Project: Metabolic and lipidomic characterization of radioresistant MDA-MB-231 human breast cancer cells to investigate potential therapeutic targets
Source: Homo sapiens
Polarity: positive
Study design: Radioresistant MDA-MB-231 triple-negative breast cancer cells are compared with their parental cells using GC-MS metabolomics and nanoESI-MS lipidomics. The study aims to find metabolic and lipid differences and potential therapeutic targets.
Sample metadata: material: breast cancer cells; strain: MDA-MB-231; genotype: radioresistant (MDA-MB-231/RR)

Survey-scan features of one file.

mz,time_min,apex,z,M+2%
823.1,0.01,2.8e4,-,-
828.0,0.01,1.8e4,-,-
774.3,0.02,2.0e4,-,-
920.7,0.02,1.7e4,-,-
462.0,0.02,2.0e4,-,-
1032.9,0.02,1.6e4,-,-
810.8,0.02,2.5e4,-,-
1042.4,0.02,2.1e4,-,-
848.2,0.02,2.0e4,-,-
576.9,0.02,3.4e4,-,-
563.5,0.02,2.6e4,-,-
640.2,0.02,1.8e4,-,-
565.1,0.02,1.7e4,-,-
523.5,0.02,1.7e4,-,-
773.6,0.02,1.6e4,-,-
610.5,0.03,3.6e4,-,-
785.1,0.03,3.1e4,-,-
704.4,0.03,2.6e4,-,-
796.5,0.03,2.3e4,-,-
813.7,0.03,2.1e4,-,-
484.7,0.03,1.9e4,-,-
615.2,0.03,3.1e4,-,-
775.9,0.03,2.4e4,-,-
763.2,0.03,2.2e4,-,-
522.9,0.03,2.1e4,-,-
1169.5,0.03,1.9e4,-,-
827.3,0.03,1.7e4,-,-
607.6,0.03,2.9e4,-,-
1036.1,0.03,2.8e4,-,-
1040.4,0.03,2.1e4,-,-
896.3,0.03,1.9e4,-,-
793.1,0.03,1.9e4,-,-
1100.9,0.03,1.8e4,-,-
1016.8,0.03,1.8e4,-,-
959.8,0.03,1.7e4,-,-
822.8,0.03,2.8e4,-,-
799.3,0.03,2.4e4,-,-
587.3,0.03,1.7e4,-,-
640.9,0.03,3.1e4,-,-
704.0,0.03,2.4e4,-,-
676.1,0.03,2.1e4,-,-
831.0,0.03,2.0e4,-,-
735.7,0.03,1.9e4,-,-
747.5,0.03,1.8e4,-,-
718.7,0.03,1.7e4,-,-
943.7,0.03,1.7e4,-,-
826.9,0.04,2.1e4,-,-
747.8,0.04,2.0e4,-,-
1042.8,0.04,1.9e4,1,-
677.0,0.04,1.8e4,-,-
944.1,0.04,1.7e4,-,-
783.5,0.04,2.7e4,-,-
1058.8,0.04,2.0e4,1,-
1008.6,0.04,2.0e4,-,-
680.1,0.04,1.9e4,-,-
813.4,0.04,1.8e4,-,-
1084.8,0.04,1.8e4,-,-
583.3,0.04,1.6e4,-,-
768.3,0.04,2.5e4,-,-
825.2,0.04,2.3e4,-,-
830.2,0.04,1.9e4,-,-
504.5,0.04,2.4e4,-,-
813.8,0.04,2.0e4,-,-
1026.0,0.04,1.9e4,-,-
795.2,0.04,1.8e4,-,-
808.5,0.04,3.3e4,-,-
596.7,0.04,2.0e4,-,-
766.3,0.04,1.9e4,-,-
590.3,0.04,1.8e4,-,-
921.9,0.04,1.7e4,-,-
959.6,0.04,1.7e4,1,-
536.0,0.05,1.7e4,-,-
1072.0,0.05,1.7e4,1,-
1070.7,0.05,1.7e4,-,-
851.0,0.05,1.6e4,-,-
1038.6,0.05,2.5e4,1,-
828.2,0.05,2.4e4,-,-
1060.8,0.05,1.7e4,-,-
747.0,0.05,2.4e4,-,-
624.1,0.05,2.0e4,-,-
639.2,0.05,2.0e4,-,-
1071.8,0.05,1.8e4,-,-
794.1,0.05,1.8e4,-,-
921.3,0.05,1.7e4,1,-
830.6,0.05,1.7e4,-,-
504.7,0.05,2.4e4,-,-
782.4,0.05,1.9e4,-,-
629.3,0.05,1.7e4,-,-
999.0,0.05,1.6e4,-,-
816.8,0.05,2.6e4,-,-
687.5,0.05,2.2e4,-,-
1027.0,0.05,2.1e4,-,-
1015.0,0.05,2.1e4,-,-
707.4,0.05,1.9e4,-,-
1044.3,0.05,1.6e4,-,-
1035.3,0.06,3.0e4,-,-
791.0,0.06,2.7e4,-,-
791.6,0.06,2.1e4,-,-
719.2,0.06,2.1e4,-,-
837.4,0.06,1.8e4,-,-
688.0,0.06,1.7e4,-,-
810.0,0.06,1.7e4,-,-
704.6,0.06,2.2e4,-,-
579.7,0.06,2.2e4,-,-
778.2,0.06,1.9e4,-,-
987.0,0.06,1.9e4,-,-
754.4,0.06,1.7e4,-,-
612.8,0.06,2.3e4,-,-
1039.2,0.06,2.0e4,-,-
598.0,0.06,1.9e4,-,-
852.3,0.06,1.8e4,-,-
585.3,0.06,3.0e4,-,-
730.4,0.06,2.2e4,-,-
677.1,0.06,1.9e4,-,-
844.4,0.06,1.7e4,-,-
578.0,0.07,3.4e4,-,-
985.1,0.07,3.1e4,-,-
627.2,0.07,3.1e4,-,-
576.2,0.07,3.0e4,-,-
1058.5,0.07,2.1e4,-,-
811.9,0.07,1.9e4,-,-
607.4,0.07,1.9e4,-,-
523.2,0.07,1.7e4,-,-
599.1,0.07,1.7e4,-,-
578.8,0.07,3.3e4,-,-
1035.8,0.07,2.8e4,-,-
1037.9,0.07,2.1e4,-,-
615.5,0.07,2.0e4,-,-
585.6,0.07,1.7e4,-,-
943.8,0.07,1.7e4,-,-
799.9,0.07,3.4e4,-,-
895.0,0.07,2.6e4,-,-
1034.1,0.07,2.5e4,-,-
629.2,0.07,2.0e4,-,-
894.6,0.07,1.9e4,-,-
1041.1,0.07,1.9e4,-,-
841.9,0.07,1.8e4,-,-
826.5,0.07,1.8e4,-,-
1008.4,0.07,1.7e4,-,-
609.1,0.07,3.1e4,-,-
625.1,0.07,3.1e4,-,-
522.4,0.07,2.4e4,-,-
773.7,0.07,2.0e4,-,-
816.5,0.07,3.1e4,-,-
509.0,0.07,1.8e4,-,-
1038.8,0.07,1.7e4,-,-
790.1,0.08,2.8e4,-,-
537.2,0.08,2.7e4,-,-
706.5,0.08,2.5e4,-,-
748.4,0.08,2.3e4,-,-
612.3,0.08,2.2e4,-,-
827.0,0.08,1.9e4,-,-
808.1,0.08,1.7e4,-,-
986.3,0.08,2.7e4,1,-
1034.8,0.08,2.2e4,-,-
775.7,0.08,2.2e4,-,-
974.5,0.08,1.6e4,-,-
814.5,0.08,2.9e4,-,-
944.1,0.08,2.3e4,-,-
685.5,0.08,2.1e4,-,-
846.9,0.08,1.9e4,-,-
800.0,0.08,3.5e4,-,-
585.1,0.08,2.9e4,-,-
798.6,0.08,2.6e4,-,-
564.2,0.08,2.6e4,-,-
625.4,0.08,2.2e4,-,-
768.6,0.08,2.0e4,-,-
596.9,0.08,1.8e4,-,-
676.7,0.08,1.7e4,-,-
768.4,0.08,3.4e4,1,-
594.0,0.08,3.4e4,-,-
799.2,0.08,3.0e4,-,-
614.8,0.08,2.2e4,-,-
705.5,0.08,2.0e4,-,-
522.1,0.08,2.0e4,-,-
757.7,0.08,1.8e4,-,-
582.7,0.08,1.8e4,-,-
848.3,0.08,1.8e4,-,-
795.3,0.09,2.5e4,-,-
793.1,0.09,2.1e4,-,-
633.0,0.09,2.0e4,-,-
703.2,0.09,1.8e4,-,-
484.7,0.09,1.6e4,-,-
684.2,0.09,2.6e4,-,-
748.0,0.09,1.9e4,-,-
590.7,0.09,1.8e4,-,-
897.1,0.09,1.8e4,-,-
841.7,0.09,1.8e4,-,-
811.0,0.09,1.6e4,-,-
758.0,0.09,2.9e4,-,-
782.9,0.09,2.4e4,-,-
1038.2,0.09,2.3e4,-,-
831.1,0.09,2.3e4,-,-
639.0,0.09,2.0e4,-,-
657.2,0.09,2.0e4,-,-
598.6,0.09,1.8e4,-,-
537.1,0.09,1.8e4,-,-
480.7,0.09,1.7e4,-,-
1016.6,0.09,1.7e4,-,-
614.5,0.09,2.4e4,-,-
